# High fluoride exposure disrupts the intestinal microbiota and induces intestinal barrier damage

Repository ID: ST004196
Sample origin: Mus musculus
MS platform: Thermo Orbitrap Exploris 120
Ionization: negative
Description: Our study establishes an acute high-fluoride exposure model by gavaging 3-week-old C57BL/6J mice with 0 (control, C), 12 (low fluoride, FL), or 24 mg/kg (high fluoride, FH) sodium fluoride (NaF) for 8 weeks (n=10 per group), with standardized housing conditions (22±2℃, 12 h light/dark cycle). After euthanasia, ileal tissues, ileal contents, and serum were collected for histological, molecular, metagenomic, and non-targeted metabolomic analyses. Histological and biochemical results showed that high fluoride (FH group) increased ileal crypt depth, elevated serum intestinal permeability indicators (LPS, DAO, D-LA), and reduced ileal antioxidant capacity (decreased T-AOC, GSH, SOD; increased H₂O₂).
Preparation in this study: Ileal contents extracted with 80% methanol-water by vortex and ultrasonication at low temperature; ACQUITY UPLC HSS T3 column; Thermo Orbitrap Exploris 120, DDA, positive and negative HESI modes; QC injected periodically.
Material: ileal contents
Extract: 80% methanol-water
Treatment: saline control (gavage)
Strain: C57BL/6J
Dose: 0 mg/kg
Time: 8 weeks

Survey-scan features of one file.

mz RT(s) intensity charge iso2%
795.5400 291 5.5e5 - -
435.2743 292 2.3e6 1 -
293.1758 292 1.1e6 1 -
493.2624 292 5.3e5 - -
316.7783 292 5.1e5 - -
309.2064 292 1.8e6 1 -
136.8913 292 1.7e6 - -
607.4204 292 6.4e5 1 -
588.3086 292 5.7e5 - -
959.6069 292 1.2e6 - -
506.3485 292 9.4e5 - -
112.9853 292 8.9e5 - -
128.0099 292 7.4e5 - -
494.2939 292 4.7e5 - -
468.2593 292 3.0e6 1 -
197.8075 292 1.8e6 - -
195.8104 292 1.5e6 - -
847.5119 292 9.9e5 - -
605.1135 292 8.6e5 1 -
199.8045 292 8.1e5 - -
500.2530 292 7.2e5 - -
277.7696 292 7.2e5 - -
765.4597 292 5.9e5 1 -
90.1714 292 5.8e5 - -
527.2673 293 1.7e6 1 -
849.5248 293 1.3e6 1 -
877.5116 293 1.1e6 1 -
521.2048 293 9.4e5 - -
423.2742 293 8.1e5 - -
279.7665 293 7.7e5 - -
471.3102 293 2.2e6 1 -
90.3953 293 2.0e6 - -
391.1785 293 1.9e6 1 -
960.6176 293 1.8e6 1 -
607.1294 293 1.3e6 - -
90.5068 293 9.7e5 - -
555.2109 293 8.2e5 - -
703.8932 293 8.1e5 - -
530.2862 293 7.8e5 - -
568.3300 293 6.2e5 - -
517.3167 293 5.2e5 - -
500.7593 293 2.8e6 - -
879.5979 293 1.7e6 1 -
939.5838 293 1.2e6 1 -
315.2534 293 1.1e6 - -
909.6078 293 8.7e5 - -
935.5535 293 6.4e5 - -
933.4981 294 1.6e6 1 -
705.4028 294 1.6e6 - -
453.2307 294 1.2e6 - -
454.3291 294 8.5e5 - -
129.0191 294 4.9e5 - -
873.5893 294 1.5e6 - -
878.5636 294 8.9e5 - -
204.1389 294 8.3e5 - -
537.3048 294 4.6e5 - -
203.8941 294 2.8e6 - -
471.2782 294 2.6e6 - -
239.0591 294 1.0e6 - -
203.8876 294 9.3e5 - -
818.6261 294 8.7e5 - -
113.3200 294 5.0e5 - -
505.2097 295 2.0e6 - -
204.1449 295 1.5e6 - -
816.7262 295 1.4e6 - -
869.5745 295 1.2e6 1 -
133.9233 295 9.1e5 - -
816.6986 295 2.1e6 - -
90.9535 295 2.0e6 - -
423.1836 295 9.2e5 - -
227.3059 295 8.0e5 - -
399.1836 295 6.8e5 - -
523.2204 295 1.2e6 - -
118.9266 295 1.2e6 - -
767.4764 295 1.2e6 - -
113.9260 295 5.7e5 - -
817.6724 296 1.6e6 - -
873.6032 296 2.5e6 1 -
509.2097 296 2.2e6 - -
915.4888 296 1.3e6 1 -
893.5750 296 1.2e6 - -
410.2879 296 1.2e6 - -
891.5572 296 6.1e5 - -
448.3059 296 1.0e6 - -
483.2944 296 7.6e5 - -
146.9214 296 7.2e5 - -
837.5489 296 3.4e6 1 21
113.3223 296 8.8e5 - -
696.9055 296 8.2e5 - -
704.9021 297 2.2e6 1 -
501.2614 297 1.4e6 - -
881.5338 297 8.7e5 - -
857.5976 297 7.6e5 - -
465.3213 297 7.5e5 - -
895.5927 297 7.5e5 - -
856.5935 297 7.3e5 - -
939.5840 297 4.6e5 - -
301.1472 297 5.0e5 - -
512.3039 297 4.9e5 - -
693.2831 297 1.6e6 - -
